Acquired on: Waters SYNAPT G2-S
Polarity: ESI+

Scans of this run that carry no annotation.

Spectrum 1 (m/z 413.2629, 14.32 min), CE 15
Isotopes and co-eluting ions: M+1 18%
mz,intensity
148.8955,44
204.8387,34
224.9534,36
249.8332,100
256.8495,38
267.8368,30
268.8518,51
269.8794,40
276.7633,29
279.8466,30
280.9598,25
288.7832,23
303.2706,55
306.8932,39
310.6877,29
311.8006,27
313.8149,25
320.9566,30
329.8475,26
337.8392,39
339.8365,27
357.8425,30

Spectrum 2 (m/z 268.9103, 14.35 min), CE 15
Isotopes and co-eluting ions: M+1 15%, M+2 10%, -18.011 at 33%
mz,intensity
112.8991,72
128.8973,34
130.9075,33
132.9059,100
132.9101,35
135.9090,60
140.8749,36
148.9260,41
149.9055,36
166.9347,53
170.8873,28
173.8705,30
175.8790,94
182.8498,44
208.8913,34
210.8821,92
213.9028,45
216.0390,33
226.9259,41
228.8921,33
230.8825,41
251.2136,34

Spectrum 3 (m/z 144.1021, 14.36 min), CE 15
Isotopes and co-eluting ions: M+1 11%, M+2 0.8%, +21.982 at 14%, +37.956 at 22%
mz,intensity
114.2842,100
128.1044,100
144.1045,73

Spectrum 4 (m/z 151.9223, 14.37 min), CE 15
mz,intensity
113.9641,100
114.9648,20
138.0900,35

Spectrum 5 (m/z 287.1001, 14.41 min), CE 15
mz,intensity
121.9152,15
124.9872,13
128.8700,14
149.9080,12
166.9292,13
167.9190,15
174.0719,13
181.9444,17
192.8692,13
202.1786,20
209.8724,100
209.8793,24
210.8735,33
211.8707,13
212.8736,15
227.8813,17
228.8843,17
229.8729,23
245.8736,16
250.9052,15
267.8869,23
272.1481,21

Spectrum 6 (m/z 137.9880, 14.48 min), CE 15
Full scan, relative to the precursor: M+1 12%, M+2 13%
mz,intensity
115.1300,33
134.6761,100

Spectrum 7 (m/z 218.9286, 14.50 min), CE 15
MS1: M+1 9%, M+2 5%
mz,intensity
113.9547,61
116.9523,36
118.9191,100
130.9251,27
132.9571,51
133.9107,34
134.9201,58
136.9307,39
174.0546,37

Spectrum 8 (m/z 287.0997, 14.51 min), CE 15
mz,intensity
111.8935,36
126.8755,25
152.9117,25
156.8895,21
171.8100,19
172.8651,16
199.8616,22
201.0405,20
209.8710,93
209.8766,100
210.0751,23
210.8730,27
210.8786,37
211.8640,18
212.8730,20
215.8599,27
227.8840,100
228.8818,23
229.8809,30
246.9003,18
250.8960,21
268.9073,17

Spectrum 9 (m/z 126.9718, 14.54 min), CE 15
mz,intensity
111.3463,100

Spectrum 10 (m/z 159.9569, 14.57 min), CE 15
mz,intensity
148.0643,100

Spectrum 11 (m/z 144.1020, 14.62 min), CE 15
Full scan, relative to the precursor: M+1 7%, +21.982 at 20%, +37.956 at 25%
mz,intensity
110.9661,17
144.1003,100

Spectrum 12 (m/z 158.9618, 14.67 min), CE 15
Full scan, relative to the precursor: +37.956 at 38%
mz,intensity
119.9573,58
142.1086,100

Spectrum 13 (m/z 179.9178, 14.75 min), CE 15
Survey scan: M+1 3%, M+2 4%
mz,intensity
100.9311,33
135.0149,80
164.0558,100

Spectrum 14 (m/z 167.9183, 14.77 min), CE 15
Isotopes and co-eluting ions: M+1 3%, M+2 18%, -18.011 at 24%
mz,intensity
110.9268,100
112.9547,84

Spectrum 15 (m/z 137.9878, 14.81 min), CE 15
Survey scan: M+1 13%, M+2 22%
mz,intensity
125.1838,69
134.0532,100
135.6227,62

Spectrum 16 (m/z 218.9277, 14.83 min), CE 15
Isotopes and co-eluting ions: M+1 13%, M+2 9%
mz,intensity
118.9213,58
120.9684,42
128.0662,24
128.9101,100
130.9087,32
130.9224,27
132.9031,17
132.9078,48
133.9112,55
133.9145,19
136.9315,61
143.0735,77
143.8610,20
149.9278,19
150.0865,35
150.9129,25
190.9961,38
203.0815,32

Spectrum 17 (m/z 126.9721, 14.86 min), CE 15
mz,intensity
126.9347,100

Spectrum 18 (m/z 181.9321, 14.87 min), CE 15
mz,intensity
116.9463,100
122.9915,59
124.8927,68
125.9637,43
129.9880,57
157.0733,81
166.9306,38
167.9175,54

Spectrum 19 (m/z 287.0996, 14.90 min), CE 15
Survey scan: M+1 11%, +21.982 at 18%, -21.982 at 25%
mz,intensity
113.9067,9
130.9787,10
147.9102,10
153.0090,9
166.9343,18
180.9163,11
186.1857,10
194.8703,16
198.9325,10
201.8622,10
209.8700,100
209.8767,76
209.9310,10
209.9429,9
210.8790,23
212.8736,13
227.8861,41
228.8851,12
229.8747,19
233.8622,15
238.8437,17
245.8963,16

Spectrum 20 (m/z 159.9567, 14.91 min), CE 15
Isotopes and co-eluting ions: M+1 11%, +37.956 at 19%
mz,intensity
136.0762,100
148.0751,93

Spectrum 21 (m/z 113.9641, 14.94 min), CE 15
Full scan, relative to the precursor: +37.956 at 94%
mz,intensity
101.4845,100

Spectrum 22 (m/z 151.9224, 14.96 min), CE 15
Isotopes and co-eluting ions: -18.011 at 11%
mz,intensity
126.0473,100
140.0721,63

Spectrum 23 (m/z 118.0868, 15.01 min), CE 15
mz,intensity
118.0848,100
